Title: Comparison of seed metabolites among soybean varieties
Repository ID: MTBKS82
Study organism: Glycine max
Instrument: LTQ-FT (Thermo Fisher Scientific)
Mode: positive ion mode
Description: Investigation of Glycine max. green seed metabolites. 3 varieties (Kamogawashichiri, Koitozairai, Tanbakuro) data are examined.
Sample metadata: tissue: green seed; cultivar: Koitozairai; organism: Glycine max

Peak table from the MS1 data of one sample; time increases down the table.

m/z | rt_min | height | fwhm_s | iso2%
810.416 | 17.28 | 1.4e4 | 103 | -
665.172 | 17.46 | 1.4e4 | 11 | -
1118.724 | 17.55 | 1.3e4 | 98 | -
609.281 | 17.73 | 2.4e4 | 682 | -
235.180 | 17.73 | 9.2e3 | 79 | -
380.032 | 17.73 | 6.9e3 | 65 | -
376.038 | 17.82 | 1.2e4 | 104 | -
235.181 | 17.90 | 7.8e3 | 9 | -
389.180 | 17.94 | 1.3e4 | 11 | -
378.035 | 17.94 | 9.4e3 | 377 | -
406.185 | 17.94 | 7.4e3 | 11 | -
406.207 | 17.97 | 6.7e4 | 11 | 2
794.381 | 17.97 | 6.2e4 | 11 | 11
777.355 | 17.97 | 4.7e4 | 9 | -
227.128 | 17.97 | 3.0e4 | 11 | -
406.196 | 17.97 | 1.3e4 | 11 | -
759.343 | 17.97 | 1.3e4 | 7 | -
1101.700 | 17.97 | 1.1e4 | 670 | 29
406.214 | 17.97 | 9.3e3 | 11 | 15
794.340 | 17.97 | 8.4e3 | 19 | -
389.183 | 17.97 | 7.6e3 | 11 | -
408.223 | 18.19 | 8.1e3 | 12 | -
1007.469 | 18.19 | 7.7e3 | 12 | -
506.193 | 18.24 | 9.6e3 | 12 | -
936.431 | 18.38 | 7.7e3 | 11 | -
404.228 | 18.38 | 7.1e3 | 11 | -
451.123 | 18.43 | 3.6e4 | 14 | -
589.249 | 18.43 | 2.5e4 | 11 | -
606.275 | 18.43 | 1.0e4 | 11 | -
571.239 | 18.43 | 9.7e3 | 11 | -
468.150 | 18.43 | 7.5e3 | 14 | -
584.255 | 18.61 | 2.5e4 | 11 | -
405.176 | 18.61 | 1.4e4 | 11 | -
757.219 | 18.61 | 1.2e4 | 11 | -
549.160 | 18.61 | 7.2e3 | 8 | -
406.207 | 18.66 | 1.4e4 | 11 | -
609.281 | 18.75 | 2.9e4 | 157 | -
681.166 | 18.75 | 1.9e4 | 11 | -
810.416 | 18.75 | 1.9e4 | 154 | -
378.035 | 18.75 | 1.5e4 | 186 | 53
235.181 | 18.93 | 1.0e4 | 11 | -
549.160 | 18.93 | 9.6e3 | 11 | -
380.032 | 19.11 | 7.4e3 | 34 | -
235.180 | 19.21 | 1.1e4 | 55 | -
741.224 | 19.25 | 1.6e4 | 11 | -
624.287 | 19.25 | 9.7e3 | 11 | -
811.419 | 19.34 | 6.8e3 | 56 | -
492.208 | 19.42 | 1.1e4 | 13 | -
475.181 | 19.42 | 6.7e3 | 10 | -
417.117 | 19.58 | 9.9e4 | 11 | 2
833.229 | 19.58 | 6.4e4 | 9 | 11
611.161 | 19.58 | 2.2e4 | 11 | -
417.106 | 19.58 | 1.7e4 | 11 | -
235.180 | 19.58 | 1.2e4 | 36 | -
490.228 | 19.69 | 8.4e3 | 9 | -
614.172 | 19.78 | 2.0e4 | 14 | -
597.145 | 19.78 | 1.7e4 | 14 | -
380.032 | 19.78 | 7.3e3 | 26 | -
447.128 | 19.81 | 5.3e4 | 9 | -
893.251 | 19.81 | 2.2e4 | 9 | -
447.133 | 19.81 | 1.2e4 | 9 | -
447.115 | 19.81 | 1.0e4 | 9 | -
447.102 | 19.81 | 6.7e3 | 9 | -
584.162 | 19.94 | 1.2e4 | 13 | -
567.135 | 19.98 | 1.9e4 | 16 | -
697.161 | 20.11 | 1.0e4 | 11 | -
595.166 | 20.25 | 1.8e4 | 11 | -
399.140 | 20.29 | 1.3e4 | 10 | -
382.113 | 20.34 | 3.2e4 | 13 | -
469.182 | 20.34 | 1.4e4 | 10 | -
565.156 | 20.34 | 9.0e3 | 7 | -
978.252 | 20.38 | 1.1e4 | 10 | -
597.144 | 20.42 | 4.4e4 | 12 | 8
1210.310 | 20.42 | 8.3e3 | 12 | -
597.121 | 20.42 | 8.1e3 | 12 | -
614.172 | 20.46 | 5.7e4 | 12 | 4
519.113 | 20.46 | 4.4e4 | 10 | -
786.347 | 20.46 | 1.2e4 | 12 | -
1115.252 | 20.46 | 9.6e3 | 10 | -
235.180 | 20.50 | 1.2e4 | 52 | -
435.129 | 20.63 | 3.4e4 | 11 | -
567.135 | 20.68 | 5.3e4 | 13 | -
584.161 | 20.68 | 3.5e4 | 16 | -
565.155 | 20.68 | 1.3e4 | 11 | 59
380.032 | 20.68 | 8.7e3 | 63 | -
531.244 | 20.76 | 1.7e4 | 11 | -
235.180 | 20.85 | 1.3e4 | 28 | -
537.124 | 20.94 | 2.7e4 | 13 | -
554.150 | 20.94 | 2.0e4 | 13 | 7
614.172 | 20.94 | 8.2e3 | 12 | -
681.166 | 20.98 | 1.3e4 | 13 | -
613.140 | 20.98 | 7.0e3 | 13 | -
1005.164 | 21.21 | 3.1e4 | 11 | 20
1005.132 | 21.21 | 1.7e4 | 11 | -
502.600 | 21.21 | 1.2e4 | 11 | -
251.562 | 21.21 | 7.3e3 | 11 | -
251.549 | 21.21 | 6.7e3 | 15 | -
503.118 | 21.24 | 7.2e5 | 13 | 2
1005.231 | 21.24 | 2.5e5 | 11 | 21
251.557 | 21.24 | 3.2e4 | 13 | -
251.555 | 21.24 | 3.1e4 | 13 | -
251.560 | 21.24 | 2.8e4 | 11 | -
504.105 | 21.24 | 1.9e4 | 13 | -
251.564 | 21.24 | 1.2e4 | 11 | -
502.608 | 21.24 | 1.0e4 | 11 | -
167.707 | 21.24 | 7.1e3 | 9 | -
235.180 | 21.27 | 1.5e4 | 22 | -
503.142 | 21.27 | 1.4e4 | 15 | 15
1035.239 | 21.30 | 7.3e4 | 9 | 16
533.142 | 21.30 | 9.8e3 | 13 | -
534.143 | 21.30 | 7.7e3 | 11 | -
533.129 | 21.33 | 1.4e5 | 9 | 3
533.110 | 21.33 | 2.4e4 | 9 | -
1065.250 | 21.33 | 1.4e4 | 7 | -
733.246 | 21.33 | 1.1e4 | 9 | -
1269.614 | 21.39 | 8.5e3 | 8 | -
667.298 | 21.46 | 2.8e4 | 9 | -
609.218 | 21.50 | 1.7e4 | 11 | -
553.119 | 21.54 | 8.2e3 | 11 | -
503.191 | 21.58 | 3.1e4 | 11 | -
433.113 | 21.65 | 2.4e5 | 13 | 2
865.218 | 21.65 | 7.5e4 | 9 | 7
789.281 | 21.65 | 5.4e4 | 9 | -
433.120 | 21.65 | 3.1e4 | 13 | 18
235.180 | 21.65 | 1.4e4 | 23 | -
216.555 | 21.65 | 1.0e4 | 11 | -
216.554 | 21.65 | 9.3e3 | 11 | -
789.295 | 21.65 | 8.8e3 | 16 | -
789.241 | 21.65 | 7.5e3 | 9 | -
711.213 | 21.72 | 3.6e4 | 9 | -
521.129 | 21.76 | 2.6e4 | 12 | -
741.224 | 22.01 | 1.1e4 | 10 | -
503.119 | 22.06 | 2.0e4 | 13 | -
810.917 | 22.06 | 1.3e4 | 87 | -
639.155 | 22.10 | 3.7e4 | 13 | 14
656.182 | 22.10 | 2.2e4 | 13 | -
380.032 | 22.19 | 9.2e3 | 86 | -
395.191 | 22.19 | 8.6e3 | 11 | -
609.281 | 22.23 | 2.8e4 | 103 | -
810.416 | 22.23 | 1.6e4 | 90 | -
505.134 | 22.23 | 1.5e4 | 11 | -
1107.560 | 22.23 | 1.2e4 | 11 | 29
667.224 | 22.28 | 1.1e4 | 11 | -
609.145 | 22.37 | 4.2e4 | 16 | -
1137.571 | 22.37 | 4.1e4 | 10 | 25
626.172 | 22.37 | 1.2e4 | 16 | -
1137.534 | 22.37 | 7.5e3 | 10 | -
235.181 | 22.45 | 1.2e4 | 11 | -
435.129 | 22.45 | 1.0e4 | 11 | -
572.234 | 22.45 | 9.3e3 | 11 | -
365.196 | 22.50 | 7.1e3 | 11 | -
589.192 | 22.54 | 1.3e4 | 13 | -
624.229 | 22.59 | 1.2e4 | 15 | -
775.540 | 22.63 | 2.2e4 | 12 | -
235.180 | 22.63 | 1.4e4 | 34 | -
607.203 | 22.63 | 7.0e3 | 10 | -
775.941 | 22.67 | 4.9e4 | 10 | -
775.741 | 22.67 | 3.8e4 | 10 | -
776.141 | 22.67 | 3.2e4 | 10 | -
969.675 | 22.67 | 2.8e4 | 10 | -
776.341 | 22.67 | 2.5e4 | 10 | -
969.424 | 22.67 | 2.4e4 | 10 | -
776.541 | 22.67 | 2.2e4 | 10 | -
969.173 | 22.67 | 1.2e4 | 10 | -
579.135 | 22.71 | 1.2e4 | 15 | -
860.384 | 22.75 | 9.9e3 | 9 | -
860.585 | 22.75 | 9.4e3 | 9 | -
860.184 | 22.75 | 7.1e3 | 9 | -
862.465 | 22.79 | 1.1e5 | 9 | -
440.249 | 22.79 | 8.5e4 | 9 | -
1078.400 | 22.79 | 6.0e4 | 12 | -
845.438 | 22.79 | 3.9e4 | 9 | -
423.222 | 22.79 | 2.3e4 | 9 | -
1118.723 | 22.79 | 2.1e4 | 103 | 20
1061.372 | 22.79 | 2.0e4 | 12 | -
395.191 | 22.79 | 1.8e4 | 9 | -
440.258 | 22.79 | 1.3e4 | 12 | -
380.032 | 22.79 | 1.1e4 | 155 | -
441.252 | 22.79 | 9.6e3 | 12 | -
639.155 | 22.83 | 5.9e4 | 14 | 14
433.098 | 22.83 | 3.8e4 | 14 | -
657.166 | 22.83 | 1.9e4 | 14 | -
1277.305 | 22.83 | 1.7e4 | 12 | 24
621.145 | 22.83 | 1.2e4 | 14 | -
1033.340 | 22.83 | 1.0e4 | 12 | -
415.087 | 22.83 | 9.7e3 | 14 | -
1294.334 | 22.83 | 8.3e3 | 10 | -
639.129 | 22.83 | 8.1e3 | 14 | -
656.182 | 22.87 | 5.8e4 | 14 | -
1107.560 | 22.91 | 3.0e4 | 9 | -
1157.264 | 22.95 | 1.9e4 | 9 | -
259.551 | 22.95 | 9.6e3 | 15 | -
1127.251 | 23.02 | 2.7e4 | 16 | 26
511.204 | 23.02 | 7.0e3 | 8 | -
1037.218 | 23.05 | 9.4e4 | 16 | 17
519.130 | 23.05 | 7.7e4 | 16 | 33
519.123 | 23.05 | 7.4e4 | 12 | 35
519.077 | 23.05 | 4.4e4 | 16 | -
609.145 | 23.05 | 3.5e4 | 16 | -
519.138 | 23.05 | 2.5e4 | 12 | 15
259.557 | 23.05 | 2.0e4 | 16 | -
519.146 | 23.05 | 1.7e4 | 16 | 22
235.180 | 23.05 | 1.6e4 | 20 | -
519.062 | 23.05 | 1.0e4 | 16 | -
259.546 | 23.05 | 7.6e3 | 16 | -
519.113 | 23.08 | 6.4e5 | 16 | 4
259.553 | 23.08 | 2.9e4 | 14 | -
259.555 | 23.08 | 1.9e4 | 16 | -
259.562 | 23.08 | 6.7e3 | 14 | -
626.172 | 23.11 | 1.8e4 | 16 | -
1037.150 | 23.11 | 1.1e4 | 16 | 17
259.559 | 23.18 | 1.0e4 | 18 | -
1091.564 | 23.25 | 7.9e3 | 8 | -
1097.243 | 23.28 | 1.3e4 | 13 | -
656.182 | 23.28 | 1.1e4 | 13 | -
596.161 | 23.32 | 3.7e4 | 16 | 9
579.135 | 23.32 | 3.6e4 | 12 | 9
1157.264 | 23.32 | 1.7e4 | 12 | 21
521.129 | 23.32 | 1.6e4 | 12 | -
1174.291 | 23.32 | 1.5e4 | 12 | 22
561.124 | 23.32 | 1.2e4 | 12 | -
403.087 | 23.36 | 1.8e4 | 12 | -
385.077 | 23.36 | 1.4e4 | 14 | -
899.431 | 23.36 | 9.7e3 | 10 | -
596.169 | 23.36 | 8.7e3 | 14 | 38
624.307 | 23.40 | 3.9e4 | 10 | -
1247.609 | 23.40 | 3.3e4 | 10 | -
994.432 | 23.40 | 1.4e4 | 10 | -
743.349 | 23.44 | 3.6e4 | 10 | -
626.172 | 23.53 | 1.1e4 | 10 | -
1119.727 | 23.57 | 1.0e4 | 264 | -
609.145 | 23.57 | 9.4e3 | 12 | -
478.228 | 23.61 | 2.9e4 | 12 | -
235.181 | 23.61 | 1.4e4 | 9 | -
443.191 | 23.61 | 9.9e3 | 10 | -
1217.597 | 23.65 | 2.5e4 | 9 | -
521.130 | 23.69 | 8.3e4 | 9 | -
966.434 | 23.69 | 3.0e4 | 17 | -
966.184 | 23.69 | 2.9e4 | 19 | -
773.349 | 23.69 | 2.6e4 | 25 | -
784.753 | 23.69 | 1.9e4 | 19 | -
980.690 | 23.69 | 1.9e4 | 14 | -
784.553 | 23.69 | 1.9e4 | 14 | -
773.750 | 23.69 | 1.5e4 | 22 | -
784.954 | 23.69 | 1.5e4 | 22 | -
980.440 | 23.69 | 1.4e4 | 19 | -
772.948 | 23.69 | 1.3e4 | 19 | -
1216.585 | 23.69 | 1.3e4 | 7 | -
785.155 | 23.69 | 1.1e4 | 19 | -
784.352 | 23.69 | 7.8e3 | 12 | -
785.354 | 23.69 | 7.5e3 | 22 | -
773.549 | 23.72 | 2.6e4 | 22 | -
773.149 | 23.72 | 2.1e4 | 24 | -
965.933 | 23.72 | 1.4e4 | 19 | -
981.191 | 23.72 | 9.1e3 | 22 | -
521.122 | 23.72 | 7.4e3 | 14 | -
1245.594 | 23.80 | 5.3e4 | 10 | 29
623.300 | 23.80 | 3.5e4 | 10 | -
1107.560 | 23.80 | 1.5e4 | 10 | -
235.180 | 23.80 | 1.5e4 | 43 | -
378.035 | 23.85 | 1.5e4 | 172 | -
848.392 | 23.89 | 3.0e4 | 8 | -
605.208 | 23.89 | 1.1e4 | 8 | -
1091.566 | 23.93 | 7.5e3 | 8 | -
1215.582 | 23.98 | 3.8e4 | 11 | 27
945.507 | 23.98 | 2.9e4 | 11 | -
608.294 | 23.98 | 9.6e3 | 8 | -
1337.640 | 24.02 | 2.2e4 | 13 | -
235.180 | 24.02 | 1.5e4 | 38 | -
1008.961 | 24.16 | 1.5e4 | 25 | -
829.350 | 24.16 | 1.1e4 | 14 | -
807.771 | 24.16 | 9.4e3 | 27 | -
807.170 | 24.16 | 8.7e3 | 25 | -
1101.550 | 24.16 | 6.9e3 | 11 | -
1008.711 | 24.20 | 1.8e4 | 25 | -
1353.636 | 24.20 | 1.6e4 | 11 | -
807.571 | 24.20 | 1.2e4 | 27 | -
677.320 | 24.20 | 8.3e3 | 8 | -
807.370 | 24.25 | 1.2e4 | 27 | -
666.299 | 24.29 | 1.9e4 | 11 | -
1307.631 | 24.29 | 1.3e4 | 11 | -
537.124 | 24.52 | 1.0e4 | 13 | -
695.219 | 24.74 | 2.5e4 | 10 | -
235.180 | 24.83 | 1.3e4 | 37 | -
524.140 | 24.83 | 1.1e4 | 13 | -
1091.565 | 24.87 | 6.1e4 | 13 | 22
1289.620 | 25.09 | 1.2e4 | 11 | -
645.313 | 25.09 | 1.1e4 | 11 | -
1191.581 | 25.31 | 1.3e4 | 10 | 20
1075.570 | 25.40 | 2.0e4 | 14 | 22
1395.647 | 25.63 | 1.9e4 | 11 | 33
975.518 | 25.63 | 9.2e3 | 13 | 21
1107.561 | 25.63 | 9.0e3 | 27 | 33
698.325 | 25.63 | 8.2e3 | 16 | -
811.419 | 25.63 | 7.8e3 | 220 | -
929.511 | 25.67 | 1.3e4 | 11 | -
1161.572 | 25.67 | 7.7e3 | 11 | -
235.180 | 25.81 | 1.5e4 | 73 | -
610.284 | 25.85 | 8.5e3 | 257 | -
727.329 | 25.90 | 1.6e5 | 14 | -
1453.652 | 25.90 | 1.2e4 | 8 | -
727.346 | 25.95 | 2.2e4 | 14 | -
1045.559 | 25.95 | 9.2e3 | 14 | -
698.325 | 26.09 | 4.1e4 | 11 | -
1395.646 | 26.09 | 2.6e4 | 11 | 31
975.518 | 26.09 | 1.5e4 | 13 | -
698.293 | 26.09 | 6.7e3 | 11 | -
719.331 | 26.18 | 4.0e4 | 10 | -
929.511 | 26.18 | 6.9e3 | 18 | -
1107.516 | 26.21 | 6.0e4 | 13 | 27
1107.434 | 26.21 | 7.9e3 | 10 | -
666.318 | 26.29 | 1.3e4 | 10 | -
899.501 | 26.29 | 1.1e4 | 13 | -
1379.651 | 26.43 | 9.7e3 | 11 | -
690.328 | 26.43 | 6.9e3 | 13 | -
235.180 | 26.48 | 1.4e4 | 45 | -
265.143 | 26.48 | 1.2e4 | 13 | -
1231.613 | 26.65 | 2.0e4 | 11 | -
616.310 | 26.65 | 1.2e4 | 11 | -
975.518 | 26.74 | 8.9e3 | 11 | -
945.507 | 26.74 | 6.8e3 | 19 | -
665.310 | 26.83 | 9.2e3 | 11 | -
646.302 | 26.88 | 1.9e4 | 11 | -
1233.591 | 26.88 | 1.5e4 | 16 | 27
380.032 | 26.88 | 1.0e4 | 167 | -
235.181 | 26.92 | 1.4e4 | 22 | -
810.416 | 27.01 | 1.8e4 | 255 | -
659.310 | 27.10 | 1.1e4 | 13 | -
1317.615 | 27.10 | 7.8e3 | 11 | -
235.181 | 27.15 | 1.4e4 | 41 | -
1085.555 | 27.37 | 3.8e4 | 16 | 19
1233.592 | 27.37 | 3.3e4 | 11 | 21
617.300 | 27.37 | 1.3e4 | 11 | -
813.463 | 27.37 | 8.7e3 | 11 | -
719.331 | 27.60 | 4.0e4 | 22 | -
1437.659 | 27.69 | 6.8e4 | 16 | 32
1438.163 | 27.69 | 5.6e4 | 16 | -
1437.806 | 27.69 | 9.6e3 | 16 | -
1437.518 | 27.69 | 9.2e3 | 16 | 23
1437.741 | 27.69 | 8.6e3 | 16 | -
1438.023 | 27.69 | 7.0e3 | 13 | -
975.518 | 27.73 | 2.0e4 | 22 | 28
1422.653 | 27.78 | 8.9e3 | 11 | -
380.032 | 27.92 | 9.3e3 | 17 | -
1055.544 | 27.96 | 1.3e4 | 11 | -
235.182 | 28.05 | 1.1e4 | 12 | -
1421.663 | 28.10 | 5.8e4 | 12 | 40
1422.165 | 28.10 | 3.4e4 | 12 | -
711.334 | 28.10 | 2.8e4 | 12 | -
959.523 | 28.10 | 1.7e4 | 12 | 23
1414.654 | 28.10 | 1.3e4 | 15 | -
1422.602 | 28.10 | 7.7e3 | 9 | -
1421.737 | 28.10 | 7.5e3 | 12 | -
704.326 | 28.16 | 1.2e4 | 12 | -
1407.653 | 28.16 | 8.0e3 | 17 | -
1252.600 | 28.20 | 9.9e3 | 12 | -
1083.539 | 28.25 | 4.6e4 | 11 | 20
235.180 | 28.29 | 1.5e4 | 47 | -
687.323 | 28.47 | 3.9e4 | 14 | -
1373.641 | 28.47 | 1.9e4 | 11 | 32
1099.535 | 28.47 | 1.3e4 | 11 | 27
235.181 | 28.47 | 1.2e4 | 11 | -
610.284 | 28.52 | 7.9e3 | 66 | -
1391.652 | 28.70 | 1.6e4 | 11 | 33
696.328 | 28.70 | 1.5e4 | 11 | -
929.511 | 28.70 | 7.6e3 | 11 | -
1087.571 | 28.84 | 3.1e4 | 11 | -
1053.528 | 28.84 | 2.4e4 | 11 | -
943.528 | 28.84 | 7.5e3 | 11 | -
1083.540 | 28.93 | 3.2e4 | 11 | 21
235.180 | 28.93 | 1.5e4 | 19 | -
380.032 | 28.97 | 9.8e3 | 87 | -
1245.594 | 29.06 | 3.5e4 | 11 | 27
1246.095 | 29.06 | 1.9e4 | 11 | -
1113.550 | 29.06 | 1.1e4 | 11 | -
1262.621 | 29.06 | 9.7e3 | 8 | -
686.315 | 29.06 | 6.9e3 | 14 | -
235.181 | 29.11 | 1.1e4 | 11 | -
1260.598 | 29.11 | 9.0e3 | 14 | -
1275.604 | 29.24 | 1.5e5 | 10 | 25
1276.105 | 29.24 | 9.9e4 | 10 | -
638.305 | 29.24 | 2.2e4 | 16 | -
813.464 | 29.24 | 1.8e4 | 16 | 11
1275.384 | 29.24 | 9.9e3 | 10 | -
945.507 | 29.24 | 8.3e3 | 13 | -
1284.120 | 29.24 | 7.1e3 | 10 | -
1361.604 | 29.47 | 7.9e3 | 11 | -
681.304 | 29.47 | 7.0e3 | 11 | -
1061.553 | 29.65 | 1.0e4 | 11 | -
1245.593 | 29.69 | 1.0e5 | 13 | 30
783.454 | 29.69 | 2.3e4 | 13 | 16
623.300 | 29.69 | 1.7e4 | 13 | -
1246.095 | 29.73 | 6.6e4 | 13 | -
1254.106 | 29.73 | 1.5e4 | 13 | -
1245.492 | 29.73 | 1.1e4 | 13 | 37
1262.619 | 29.73 | 7.7e3 | 16 | 28
1245.384 | 29.73 | 6.9e3 | 13 | -
1245.440 | 29.73 | 6.7e3 | 13 | -
380.032 | 29.78 | 1.0e4 | 21 | -
959.522 | 29.87 | 4.8e4 | 11 | 27
